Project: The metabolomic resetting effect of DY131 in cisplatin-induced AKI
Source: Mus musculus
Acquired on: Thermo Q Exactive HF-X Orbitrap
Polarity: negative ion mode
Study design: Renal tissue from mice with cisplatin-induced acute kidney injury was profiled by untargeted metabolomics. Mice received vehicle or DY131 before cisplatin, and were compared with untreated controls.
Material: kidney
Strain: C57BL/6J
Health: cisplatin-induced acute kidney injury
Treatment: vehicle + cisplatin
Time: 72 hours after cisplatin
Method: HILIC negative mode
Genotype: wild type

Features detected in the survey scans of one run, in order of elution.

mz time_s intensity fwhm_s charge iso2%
127.896 343 2.8e4 25 - -
210.016 343 2.4e4 7 - -
191.019 343 2.2e4 7 - -
334.837 343 2.1e4 8 - -
227.201 343 2.0e4 26 - -
199.097 344 1.2e5 6 - -
105.018 344 5.9e4 22 - -
253.217 344 3.1e4 28 - -
132.867 344 2.2e4 5 - -
236.860 344 2.1e4 9 - -
83.024 344 1.6e4 7 - -
123.901 345 1.8e5 28 - -
165.039 345 1.5e5 9 - -
202.119 346 7.2e4 9 - -
376.905 346 1.0e4 13 - -
162.939 347 6.0e4 8 - -
79.956 349 2.1e4 27 - -
201.024 350 2.1e5 24 - -
228.080 350 3.8e4 4 - -
215.092 350 3.5e4 6 - -
250.144 350 2.0e4 24 - -
220.007 350 1.5e4 12 - -
235.981 350 1.5e4 8 - -
227.067 350 1.2e4 5 - -
114.935 351 2.9e5 31 - -
157.122 351 6.2e4 7 - -
91.029 351 2.6e4 26 - -
183.973 351 1.6e4 9 - -
112.998 352 7.6e4 28 - -
197.081 352 7.4e4 4 - -
169.086 352 4.7e4 5 - -
419.064 352 3.3e4 6 - -
338.108 352 2.6e4 4 - -
192.066 352 1.6e4 26 - -
235.181 352 1.1e4 12 - -
144.065 353 6.9e4 11 - -
106.040 353 1.6e4 17 - -
286.025 354 6.9e4 4 - -
74.024 354 2.0e4 27 - -
428.071 354 7.6e3 7 - -
241.011 355 3.3e4 4 - -
118.040 355 2.9e4 21 - -
272.161 355 1.1e4 6 - -
149.044 356 2.8e5 4 - -
217.107 357 1.2e5 10 1 -
205.082 357 7.6e4 4 - -
231.123 357 2.0e4 4 - -
248.972 357 1.1e4 18 - -
71.013 357 7.7e3 11 - -
174.991 358 6.7e4 31 - -
182.031 358 3.3e4 26 - -
207.050 358 2.8e4 7 - -
139.025 358 2.5e4 27 - -
256.119 358 1.6e4 6 - -
209.045 359 3.4e4 7 - -
204.052 359 1.2e4 10 - -
236.918 359 8.3e3 10 - -
163.024 359 1.6e5 9 - -
230.102 359 9.8e4 4 - -
241.119 359 4.1e4 4 - -
123.055 359 3.3e4 21 - -
156.066 359 2.5e4 4 - -
140.034 359 2.4e4 6 - -
78.958 359 2.4e4 7 - -
86.024 359 2.2e4 10 - -
215.092 360 7.9e4 4 - -
143.070 360 4.7e4 24 - -
196.993 360 2.0e4 10 - -
237.061 360 1.4e4 20 - -
335.040 360 1.3e4 8 - -
240.098 360 1.2e4 5 - -
199.035 361 1.2e5 4 - -
359.098 361 8.1e4 4 - -
229.107 361 6.9e4 4 - -
190.016 361 5.0e4 5 - -
297.243 361 2.4e4 27 - -
162.055 361 2.2e4 21 - -
129.018 362 8.6e4 5 - -
96.968 362 5.0e4 29 - -
374.094 362 4.6e4 6 - -
156.029 362 4.0e4 6 - -
252.017 362 3.2e4 4 - -
254.015 362 2.9e4 9 - -
160.061 362 2.2e4 12 - -
234.975 362 9.9e3 10 - -
216.050 363 4.2e4 9 - -
250.038 363 2.7e4 6 - -
315.080 363 1.5e4 11 - -
310.174 363 1.2e4 9 - -
181.013 364 1.0e5 5 - -
176.034 364 4.1e4 21 - -
233.154 364 2.1e4 26 - -
325.184 365 2.0e4 19 - -
235.953 365 1.5e4 9 - -
253.092 365 1.1e4 8 - -
146.965 366 2.5e5 12 - -
293.176 366 2.0e4 27 - -
188.001 367 6.2e4 3 - -
169.086 367 4.5e4 4 - -
327.181 367 3.5e4 27 - -
93.033 367 2.7e4 14 - -
166.983 367 2.6e4 9 - -
215.092 368 2.7e5 3 - -
150.041 368 5.8e4 16 - -
191.019 368 5.6e4 4 - -
480.056 371 2.8e5 4 - -
252.046 371 2.5e5 4 - -
246.981 372 2.8e5 5 - -
591.023 372 1.6e5 4 - -
302.121 373 1.7e5 3 - -
113.023 373 1.1e5 15 - -
114.935 375 2.1e5 23 - -
259.129 375 1.8e5 4 - -
158.042 375 6.9e4 6 - -
248.059 376 1.9e5 4 - -
125.899 376 7.0e4 28 - -
100.003 376 3.6e4 16 - -
215.092 377 2.7e4 5 - -
131.034 378 2.2e5 7 - -
166.050 378 5.7e4 6 - -
124.039 379 7.7e4 11 - -
218.006 379 2.3e4 10 - -
123.901 380 1.4e5 64 - -
173.092 381 1.2e5 5 - -
242.079 381 5.7e4 4 - -
132.040 381 4.7e4 5 - -
209.056 381 3.7e4 4 - -
160.910 381 1.9e4 13 - -
303.232 381 1.8e4 14 - -
183.076 382 4.6e4 4 - -
167.118 382 1.5e4 12 - -
184.097 383 1.8e4 7 - -
213.076 383 1.7e4 4 - -
347.135 384 4.0e4 4 - -
71.013 384 3.7e4 7 - -
163.024 384 3.3e4 15 - -
166.983 384 3.1e4 12 - -
91.029 384 2.2e4 13 - -
253.056 384 2.2e4 6 - -
431.071 384 1.6e4 7 - -
357.089 384 1.4e4 7 - -
193.035 385 1.1e5 7 - -
172.957 385 1.0e5 6 - -
320.037 385 7.1e4 13 - -
150.041 385 6.5e4 13 - -
145.049 385 3.7e4 11 - -
272.992 385 2.5e4 7 - -
302.072 385 2.4e4 7 - -
82.953 385 2.2e4 22 - -
154.036 385 2.0e4 8 - -
190.036 385 1.6e4 4 - -
230.066 386 1.4e5 9 - -
179.055 386 7.8e4 6 - -
105.018 386 4.2e4 19 - -
232.013 386 3.7e4 7 - -
196.993 386 3.2e4 7 - -
294.029 386 3.1e4 17 - -
132.867 386 2.4e4 11 - -
213.051 386 7.4e4 5 - -
187.060 386 7.0e4 4 - -
349.150 386 6.1e4 4 - -
239.077 386 4.6e4 5 - -
86.023 386 3.7e4 27 - -
305.081 386 3.0e4 6 - -
244.093 386 2.6e4 5 - -
169.061 386 2.2e4 6 - -
162.055 386 2.0e4 12 - -
306.076 386 1.4e4 7 - -
337.078 387 1.7e5 4 - -
254.981 387 1.5e5 4 - -
191.019 387 2.6e4 26 - -
225.168 387 2.5e4 7 - -
168.102 387 2.1e4 21 - -
398.123 387 2.1e4 9 - -
315.081 387 2.0e4 10 - -
235.953 388 4.0e4 11 - -
202.035 388 2.7e4 6 - -
79.956 388 2.6e4 27 - -
78.958 388 2.3e4 5 - -
140.034 388 2.2e4 9 - -
209.045 388 1.7e4 8 - -
254.015 389 2.9e4 9 - -
360.035 389 2.3e4 5 - -
173.008 390 1.6e5 5 - -
179.037 390 7.2e4 18 - -
164.038 390 5.3e4 5 - -
166.050 390 4.9e4 32 - -
445.131 390 4.5e4 4 - -
297.004 390 2.8e4 8 - -
189.978 390 2.8e4 4 - -
92.024 390 2.6e4 24 - -
152.985 391 2.5e5 4 - -
293.176 391 2.4e4 16 - -
250.145 392 1.6e4 14 - -
102.055 393 1.9e5 7 - -
152.034 393 7.9e4 21 - -
308.098 394 2.3e5 6 - -
185.081 394 3.5e4 19 - -
253.217 394 2.9e4 28 - -
233.154 394 2.8e4 13 - -
227.064 395 2.7e5 5 - -
214.071 395 2.7e5 4 - -
167.043 395 1.5e5 6 - -
291.130 395 1.4e5 4 - -
481.164 395 1.2e5 4 - -
109.039 395 9.1e4 11 - -
133.013 395 6.3e4 21 - -
309.170 395 4.8e4 24 - -
158.909 395 4.4e4 9 - -
143.070 396 2.9e5 4 - -
231.086 396 1.4e5 3 - -
125.034 396 7.0e4 7 - -
212.092 396 6.8e4 18 - -
323.037 396 5.8e4 16 - -
329.086 396 4.0e4 4 - -
208.057 396 3.6e4 6 - -
325.184 396 2.1e4 22 - -
296.098 396 1.9e4 16 - -
144.065 397 4.3e4 21 - -
206.048 398 4.3e4 8 - -
71.013 399 4.8e4 4 - -
327.181 399 4.2e4 22 - -
123.055 399 2.9e4 27 - -
172.097 399 1.9e4 7 - -
216.087 399 2.5e5 8 - -
245.113 399 1.1e5 4 - -
140.034 399 2.6e4 7 - -
377.059 400 8.5e4 9 - -
299.097 400 5.2e4 5 - -
355.126 400 4.9e4 4 - -
261.037 400 4.8e4 8 - -
200.056 401 1.3e5 5 - -
129.055 401 1.1e5 36 - -
311.168 401 3.1e4 28 - -
249.054 401 3.0e4 4 - -
305.027 401 2.9e4 7 - -
269.212 401 2.0e4 4 - -
380.062 402 1.6e5 4 - -
207.014 402 1.3e5 4 - -
156.066 402 9.7e4 5 - -
172.957 402 4.6e4 8 - -
162.055 402 2.0e4 5 - -
250.145 402 1.7e4 6 - -
174.991 404 5.2e4 20 - -
200.032 405 1.1e5 4 - -
152.995 406 2.9e5 4 - -
256.095 406 2.6e5 4 - -
197.021 406 2.2e5 4 - -
283.264 406 1.2e5 64 - -
398.119 406 9.8e4 4 - -
402.163 406 4.6e4 4 - -
228.064 407 2.4e5 4 - -
210.053 407 2.3e5 5 - -
257.043 407 2.1e5 4 - -
78.958 407 2.0e5 4 - -
281.248 407 1.5e5 117 1 -
253.009 407 1.1e5 4 - -
319.090 407 8.8e4 4 - -
85.003 407 7.3e4 9 - -
176.034 407 6.2e4 33 - -
206.154 407 6.1e4 7 - -
383.114 407 4.9e4 7 - -
280.236 407 3.9e4 17 - -
73.028 408 2.8e5 5 - -
281.027 408 1.4e5 7 - -
96.968 409 1.1e5 28 - -
158.081 409 6.3e4 22 - -
182.021 410 2.9e5 4 - -
113.023 410 2.3e5 5 - -
114.935 410 1.8e5 19 - -
144.065 410 9.4e4 5 - -
273.072 410 7.9e4 5 - -
166.983 410 5.1e4 24 - -
105.018 410 4.4e4 8 - -
367.104 411 2.0e5 4 - -
159.029 411 2.0e5 4 - -
256.235 411 6.4e4 99 - -
114.018 412 1.6e5 14 - -
323.037 412 1.2e5 13 - -
249.054 412 9.5e4 5 - -
296.051 413 1.1e5 4 - -
556.164 413 5.9e4 4 - -
221.066 413 5.8e4 58 - -
140.011 414 1.7e5 4 - -
152.995 414 1.0e5 4 - -
152.034 414 9.0e4 4 - -
201.024 415 1.7e5 100 - -
539.150 415 1.5e5 4 - -
170.045 415 8.7e4 6 - -
120.037 416 1.2e5 264 - -
186.040 416 4.5e4 7 - -
159.065 417 5.1e4 6 - -
85.028 418 1.9e5 5 - -
321.093 419 2.0e5 3 - -
380.058 419 1.6e5 11 - -
138.018 419 1.4e5 146 - -
196.022 419 1.2e5 3 - -
171.102 419 1.1e5 40 - -
110.024 419 7.5e4 339 - -
244.013 419 6.6e4 5 - -
158.909 419 3.5e4 31 - -
123.055 419 3.3e4 7 - -
261.072 420 2.3e5 3 - -
288.120 420 1.7e5 4 - -
337.063 420 1.2e5 6 - -
228.048 420 8.3e4 5 - -
488.162 420 4.7e4 6 - -
177.039 421 1.5e5 7 - -
131.034 421 1.5e5 7 - -
401.130 421 2.9e4 6 - -
241.011 423 1.3e5 4 - -
156.990 423 1.1e5 178 - -
156.066 424 1.8e5 3 - -
200.056 424 1.3e5 4 - -
129.055 424 1.0e5 33 - -
160.024 424 1.0e5 7 - -
125.034 424 2.8e4 29 - -
332.171 425 1.9e5 4 - -
112.050 425 1.8e5 110 - -
204.050 425 1.8e5 4 - -
189.076 425 1.4e5 4 - -
157.122 425 6.9e4 20 - -
118.040 425 3.1e4 8 - -
164.071 425 2.1e4 31 - -
295.227 425 1.9e4 17 - -
275.021 426 7.8e4 4 - -
314.965 426 5.5e4 7 - -
308.991 426 3.9e4 6 - -
71.013 426 2.9e4 7 - -
297.243 426 2.5e4 19 - -
174.051 427 1.2e5 4 - -
227.067 427 8.3e4 6 - -
287.049 427 7.1e4 5 - -
163.024 427 4.0e4 8 - -
327.001 427 2.3e4 8 - -
236.987 428 1.6e5 10 - -
136.963 429 2.2e5 17 - -
226.048 429 1.9e5 5 - -
300.085 429 1.7e5 4 - -
619.069 429 5.2e4 5 - -
235.991 429 4.6e4 9 - -
108.044 429 2.3e4 10 - -
245.077 430 2.8e5 6 - -
382.100 430 2.4e5 4 - -
203.030 430 1.2e5 5 - -
196.985 430 1.1e5 5 - -
262.093 430 7.8e4 4 - -
261.109 430 5.0e4 5 - -
142.050 431 2.7e5 5 - -
182.042 431 1.8e5 5 - -
96.968 431 1.7e5 27 - -
185.081 431 2.9e4 19 - -
302.099 431 2.4e4 9 - -
346.056 431 2.1e4 7 - -
269.212 431 1.9e4 17 - -
304.139 431 1.3e5 4 - -
468.032 432 2.4e5 4 - -
112.998 432 7.4e4 22 - -
490.014 432 4.4e4 4 - -
229.028 432 3.2e4 6 - -
282.252 432 2.5e4 30 - -
188.055 432 1.2e4 13 - -
159.029 433 6.0e4 7 - -
174.991 433 5.5e4 18 - -
264.108 433 2.9e4 4 - -
355.088 433 2.2e4 6 - -
199.169 433 2.1e4 14 - -
239.115 434 1.8e5 4 - -
226.995 434 1.2e5 5 - -
231.062 434 3.8e4 4 - -
189.051 434 2.4e4 5 - -
218.006 434 2.4e4 16 - -
418.041 435 6.7e4 7 2 -
386.033 436 4.2e4 5 - -
563.032 436 1.6e4 4 - -
296.037 437 1.6e5 6 - -
172.957 437 7.4e4 22 - -
542.081 437 6.7e4 5 - -
298.033 437 4.5e4 6 - -
233.077 437 3.8e4 5 - -
404.105 437 1.6e4 5 - -
241.011 437 1.3e4 6 - -
329.011 439 9.7e4 6 - -
317.135 439 8.7e4 4 - -
257.006 439 7.3e4 8 - -
247.093 439 5.6e4 5 - -
323.028 439 2.2e4 6 - -
231.941 439 2.1e4 4 - -
196.993 439 2.0e4 16 - -
209.045 439 1.3e4 8 - -
256.022 439 1.2e4 6 - -
274.104 440 4.7e4 5 - -
258.038 440 3.7e4 5 - -
248.973 440 1.9e4 10 - -
449.080 440 1.9e4 9 - -
106.040 440 1.2e4 6 - -
237.091 440 1.1e4 8 - -
234.061 441 2.1e5 4 - -
307.114 441 1.0e5 6 1 -
158.009 441 6.3e4 7 - -
